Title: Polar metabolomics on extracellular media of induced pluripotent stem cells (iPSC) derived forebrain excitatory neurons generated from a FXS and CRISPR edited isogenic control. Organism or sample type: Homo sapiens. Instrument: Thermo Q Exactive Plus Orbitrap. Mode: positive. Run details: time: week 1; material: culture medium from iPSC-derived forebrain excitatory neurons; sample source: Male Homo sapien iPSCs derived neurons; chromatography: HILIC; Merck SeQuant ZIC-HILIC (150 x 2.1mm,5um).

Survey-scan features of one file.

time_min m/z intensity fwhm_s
4.41 118.092 4.6e4 25
4.41 124.041 4.0e4 25
4.41 306.072 3.6e4 14
4.43 455.185 1.1e5 20
4.43 260.071 9.4e4 17
4.43 266.080 8.3e4 20
4.43 206.117 8.0e4 56
4.43 208.181 4.3e4 36
4.43 100.087 3.9e4 16
4.43 421.173 3.0e4 12
4.46 183.076 2.5e5 19
4.46 102.092 1.6e5 147
4.46 267.173 9.4e4 26
4.46 142.061 4.7e4 38
4.46 151.073 4.4e4 52
4.46 613.213 4.3e4 13
4.48 222.085 3.4e5 19
4.48 154.086 1.6e5 39
4.48 258.133 1.2e5 27
4.48 164.067 1.1e5 94
4.48 200.082 6.6e4 17
4.48 154.123 6.2e4 80
4.48 169.142 3.9e4 44
4.48 141.983 3.4e4 14
4.51 132.066 1.6e5 27
4.51 155.081 1.3e5 48
4.51 175.144 6.1e4 45
4.51 170.117 4.9e4 45
4.53 213.123 8.8e4 141
4.53 264.082 6.7e4 20
4.53 132.089 4.5e4 32
4.53 84.064 3.9e4 12
4.53 112.059 3.8e4 17
4.55 153.077 9.0e4 20
4.55 221.092 7.0e4 16
4.55 187.098 6.5e4 94
4.58 152.082 2.0e5 61
4.58 139.087 1.5e5 143
4.58 184.097 1.4e5 25
4.58 194.067 1.4e5 30
4.58 209.103 1.1e5 30
4.58 118.091 1.1e5 81
4.58 188.093 1.0e5 131
4.58 281.106 9.8e4 30
4.58 264.109 5.9e4 30
4.58 203.111 5.8e4 23
4.58 150.091 4.9e4 45
4.58 168.102 4.8e4 20
4.58 194.137 4.7e4 17
4.58 159.076 4.4e4 20
4.58 144.048 3.6e4 13
4.58 201.089 3.5e4 13
4.58 159.100 3.4e4 13
4.60 76.076 1.5e5 148
4.60 215.139 1.2e5 25
4.60 109.101 4.5e4 16
4.60 202.921 2.8e4 13
4.63 118.083 1.1e5 10
4.63 134.118 7.3e4 19
4.63 182.056 4.5e4 13
4.63 197.103 4.3e4 17
4.65 193.108 9.6e4 141
4.65 245.149 6.8e4 38
4.65 388.341 3.7e4 9
4.65 164.070 3.3e4 16
4.68 210.134 3.6e5 19
4.68 132.121 7.7e4 151
4.68 141.051 5.4e4 56
4.68 254.175 3.5e4 14
4.70 118.091 1.2e5 9
4.70 166.123 5.4e4 83
4.70 212.105 5.3e4 20
4.70 137.107 4.5e4 20
4.72 148.097 1.2e5 42
4.72 243.103 9.9e4 20
4.72 250.043 8.2e4 7
4.72 613.214 4.8e4 9
4.75 100.112 5.1e5 145
4.75 168.138 3.0e5 168
4.75 157.097 1.1e5 146
4.75 212.084 7.7e4 39
4.75 183.088 7.3e4 7
4.75 136.049 5.5e4 12
4.75 124.041 4.2e4 10
4.75 126.078 3.4e4 13
4.77 72.081 5.0e5 98
4.77 140.082 4.9e5 144
4.77 445.164 4.2e5 40
4.77 99.056 4.1e5 148
4.77 143.154 3.3e5 30
4.77 216.066 2.3e5 12
4.77 267.077 2.2e5 12
4.77 70.066 2.1e5 111
4.77 127.050 1.7e5 124
4.77 138.055 1.4e5 27
4.77 110.060 1.3e5 128
4.77 265.112 1.2e5 41
4.77 117.066 1.2e5 10
4.77 162.112 1.1e5 64
4.77 84.056 1.1e5 51
4.77 177.077 9.4e4 95
4.77 137.071 8.7e4 12
4.77 88.113 8.7e4 64
4.77 219.124 8.2e4 9
4.77 131.082 7.4e4 52
4.77 129.139 6.8e4 98
4.77 187.108 6.6e4 26
4.77 224.114 6.1e4 16
4.77 184.181 4.8e4 16
4.80 146.118 3.9e5 19
4.80 156.077 2.9e5 81
4.80 86.061 2.7e5 203
4.80 125.082 2.4e5 151
4.80 227.085 1.7e5 20
4.80 237.091 1.7e5 13
4.80 158.081 1.2e5 56
4.80 252.048 8.9e4 19
4.80 168.149 7.1e4 30
4.80 164.107 4.9e4 7
4.82 218.102 2.6e5 111
4.82 77.039 1.8e5 6
4.82 179.093 1.8e5 149
4.82 138.103 1.6e5 98
4.82 100.051 8.1e4 58
4.84 119.073 3.6e5 6
4.84 209.095 2.6e5 10
4.84 193.095 2.1e5 13
4.84 114.055 1.5e5 54
4.87 218.139 5.2e5 17
4.87 280.121 3.5e5 46
4.87 198.079 2.4e5 7
4.87 470.143 2.3e5 29
4.87 251.054 1.7e5 13
4.87 195.088 1.5e5 13
4.89 333.147 2.3e5 21
4.89 129.066 1.4e5 108
4.89 79.055 1.2e5 16
4.92 166.154 5.2e5 13
4.92 211.053 3.3e5 16
4.94 161.107 3.4e5 14
4.94 225.131 2.6e5 88
4.94 421.138 2.2e5 27
4.96 397.111 3.4e5 24
4.96 534.191 3.0e5 17
4.96 94.066 2.9e5 13
4.96 159.113 2.7e5 194
4.96 117.057 1.3e5 13
4.99 518.213 5.0e5 14
4.99 552.163 2.8e5 14
4.99 440.094 2.2e5 14
4.99 162.092 1.9e5 17
4.99 104.062 1.1e5 13
5.01 369.112 4.7e5 17
5.01 411.062 3.2e5 10
5.01 391.094 2.9e5 14
5.01 584.172 2.5e5 19
5.01 192.102 2.4e5 40
5.01 213.094 1.6e5 33
5.01 106.065 1.6e5 19
5.03 120.090 5.2e5 14
5.03 120.066 5.2e5 10
5.03 120.040 4.2e5 9
5.03 120.092 3.7e5 24
5.03 172.076 2.8e5 17
5.03 180.102 1.6e5 32
5.06 166.019 3.7e5 17
5.06 103.051 1.7e5 10
5.08 136.076 4.6e5 39
5.08 182.081 2.5e5 26
5.08 257.147 1.9e5 30
5.08 141.066 1.6e5 26
5.08 275.103 1.6e5 14
5.08 169.072 1.4e5 13
5.08 548.296 1.2e5 14
5.10 182.085 2.5e5 34
5.10 125.082 1.7e5 33
5.10 114.128 1.4e5 6
5.10 325.191 1.4e5 23
5.13 139.098 5.0e5 14
5.13 404.218 2.0e5 24
5.13 374.023 1.5e5 14
5.13 252.048 1.4e5 20
5.13 204.102 1.1e5 17
5.15 276.144 3.7e5 17
5.15 109.076 2.6e5 32
5.15 146.081 1.4e5 33
5.15 179.154 1.1e5 22
5.15 161.096 1.1e5 23
5.15 169.097 1.0e5 24
5.15 200.054 1.0e5 17
5.15 116.107 8.3e4 22
5.15 72.045 7.5e4 22
5.15 240.142 7.3e4 22
5.18 253.121 3.9e5 14
5.18 277.199 2.1e5 30
5.20 92.037 4.7e5 131
5.20 193.094 1.8e5 13
5.20 154.123 7.8e4 22
5.20 75.056 4.7e4 10
5.22 371.315 5.1e5 206
5.22 126.066 3.4e5 33
5.22 175.002 3.2e5 17
5.22 302.124 3.1e5 11
5.22 122.096 2.5e5 30
5.22 114.055 1.9e5 26
5.22 138.043 1.8e5 14
5.22 154.053 1.8e5 20
5.22 179.093 1.3e5 26
5.22 87.056 1.1e5 19
5.22 212.084 1.1e5 16
5.22 212.087 9.2e4 16
5.22 174.112 9.0e4 19
5.22 206.117 7.4e4 22
5.22 168.113 6.8e4 16
5.22 161.092 6.7e4 22
5.22 106.053 6.1e4 17
5.22 100.040 6.1e4 19
5.22 541.147 6.0e4 9
5.22 209.128 5.3e4 9
5.25 127.123 2.6e5 22
5.25 139.018 2.4e5 43
5.25 149.082 1.9e5 23
5.25 214.099 1.5e5 34
5.25 139.123 1.4e5 29
5.25 187.116 1.3e5 32
5.25 87.092 1.3e5 30
5.25 220.133 1.1e5 24
5.25 250.080 1.0e5 16
5.25 295.066 9.8e4 10
5.25 446.168 8.5e4 10
5.25 108.081 8.0e4 19
5.25 253.085 7.2e4 22
5.25 160.025 6.9e4 12
5.25 234.185 6.3e4 13
5.25 152.057 6.1e4 12
5.25 140.107 5.1e4 9
5.25 98.080 5.0e4 20
5.27 150.077 1.6e5 30
5.27 128.082 1.4e5 29
5.27 178.072 1.2e5 23
5.27 400.244 1.0e5 19
5.27 405.199 9.6e4 13
5.27 172.133 8.3e4 17
5.27 250.043 8.1e4 7
5.27 222.099 7.1e4 16
5.27 170.129 6.5e4 9
5.27 175.119 6.1e4 17
5.27 125.038 5.9e4 17
5.27 284.197 5.8e4 14
5.27 144.927 4.4e4 13
5.27 96.081 4.3e4 14
5.30 163.098 1.9e5 39
5.30 154.097 1.5e5 27
5.30 241.154 1.4e5 26
5.30 214.144 1.2e5 17
5.30 126.055 1.2e5 16
5.30 127.050 1.1e5 24
5.30 137.040 8.2e4 12
5.30 119.086 7.6e4 12
5.30 182.104 7.2e4 9
5.30 188.093 7.1e4 19
5.30 200.092 6.0e4 13
5.30 84.056 5.6e4 22
5.30 146.096 5.1e4 12
5.32 125.071 2.9e5 30
5.32 151.098 2.0e5 26
5.32 145.097 1.6e5 30
5.32 132.096 1.3e5 6
5.32 164.067 1.3e5 24
5.32 118.082 1.1e5 16
5.32 151.087 7.8e4 24
5.32 126.103 7.5e4 24
5.32 232.118 5.2e4 12
5.32 227.139 5.1e4 13
5.32 147.055 4.3e4 13
5.34 202.180 2.1e5 39
5.34 134.071 1.6e5 20
5.34 128.954 1.5e5 14
5.34 213.123 1.4e5 23
5.34 126.091 1.1e5 23
5.34 173.100 1.1e5 24
5.34 217.097 1.0e5 16
5.34 155.081 7.8e4 19
5.34 89.108 7.3e4 12
5.34 164.082 7.0e4 24
5.34 137.059 6.8e4 24
5.34 141.051 6.8e4 14
5.34 265.112 5.5e4 9
5.34 428.275 5.4e4 10
5.34 82.066 5.2e4 14
5.34 145.069 5.1e4 19
5.34 154.061 4.1e4 12
5.37 244.118 3.9e5 22
5.37 136.087 2.5e5 39
5.37 137.065 2.5e5 20
5.37 138.066 1.8e5 33
5.37 148.087 1.4e5 23
5.37 150.103 1.2e5 22
5.37 123.067 9.6e4 20
5.37 141.077 7.8e4 19
5.37 268.104 7.6e4 17
5.37 185.128 7.5e4 20
5.37 157.988 6.9e4 23
5.37 216.123 6.9e4 16
5.37 107.967 6.9e4 9
5.37 192.088 6.8e4 16
5.37 153.077 5.8e4 20
5.37 113.082 5.7e4 12
5.37 103.087 5.0e4 13
5.37 131.082 4.6e4 9
5.37 245.149 4.3e4 10
5.37 166.134 3.9e4 10
5.37 171.138 3.9e4 12
5.39 217.155 5.2e5 16
5.39 132.096 3.3e5 11
5.39 176.066 3.2e5 9
5.39 158.096 2.4e5 37
5.39 98.060 1.7e5 32
5.39 178.086 1.5e5 23
5.39 268.140 1.4e5 10
5.39 152.071 1.2e5 22
5.39 117.074 9.9e4 22
5.39 181.108 8.8e4 19
5.39 153.102 7.7e4 24
5.39 128.107 7.7e4 20
5.39 252.102 7.6e4 10
5.39 236.124 7.5e4 9
5.39 388.342 6.6e4 13
5.39 326.193 6.5e4 9
5.39 161.082 6.5e4 13
5.39 189.113 4.4e4 14
5.42 128.071 2.3e5 30
5.42 494.157 9.7e4 6
5.42 195.113 5.7e4 16
5.42 186.033 5.5e4 9
5.44 172.116 4.3e5 66
5.44 156.077 3.4e5 37
5.44 137.082 2.7e5 23
5.44 224.092 2.5e5 16
5.44 370.233 2.1e5 10
5.44 154.053 1.7e5 7
5.44 115.123 1.5e5 125
5.44 234.149 1.4e5 11
5.44 143.082 1.3e5 24
5.44 400.101 1.2e5 11
5.44 186.124 1.2e5 27
5.44 164.093 8.6e4 20
5.44 133.076 7.4e4 26
5.44 151.061 7.3e4 9
5.44 209.092 7.2e4 10
5.44 84.045 7.1e4 23
5.44 187.108 6.2e4 19
5.46 283.070 5.1e5 9
5.46 472.176 3.9e5 7
5.46 235.075 2.9e5 19
5.46 101.071 2.1e5 27
5.46 221.092 1.7e5 14
5.46 132.053 9.5e4 10
5.46 96.045 8.2e4 24
5.46 210.134 7.8e4 27
5.46 212.128 7.8e4 23
5.46 353.208 7.6e4 13
5.46 207.101 6.4e4 17
5.46 150.055 6.0e4 22
5.49 759.267 3.2e5 6
5.49 327.206 2.3e5 9
5.49 132.095 1.8e5 14
5.49 200.184 1.5e5 22
5.49 101.108 1.4e5 29
5.49 514.312 1.2e5 11
5.49 123.092 9.0e4 20
5.49 138.116 6.2e4 7
5.51 753.250 3.4e5 6
5.51 130.086 2.2e5 39
5.51 133.108 1.3e5 11
5.51 154.086 8.2e4 22
5.54 534.123 4.7e5 20
5.54 342.169 2.3e5 13
5.54 198.080 1.7e5 30
5.56 771.223 2.5e5 6
5.56 734.276 2.0e5 6
5.56 102.128 1.7e5 33
5.56 180.077 1.2e5 7
5.58 406.167 2.0e5 7
5.58 76.076 1.9e5 29
5.58 152.082 1.8e5 33
5.58 167.093 1.8e5 20
5.58 157.134 1.7e5 13
5.58 404.184 1.7e5 9
5.58 155.118 1.7e5 9
5.63 372.319 2.0e5 10
5.63 179.064 1.9e5 24
5.65 92.037 3.9e5 35
5.65 105.045 2.3e5 27
5.65 409.211 2.0e5 16
5.68 237.091 3.3e5 33
5.70 221.095 4.7e5 18
5.70 242.098 4.4e5 20
5.70 976.385 3.4e5 17
5.70 119.300 2.8e5 21
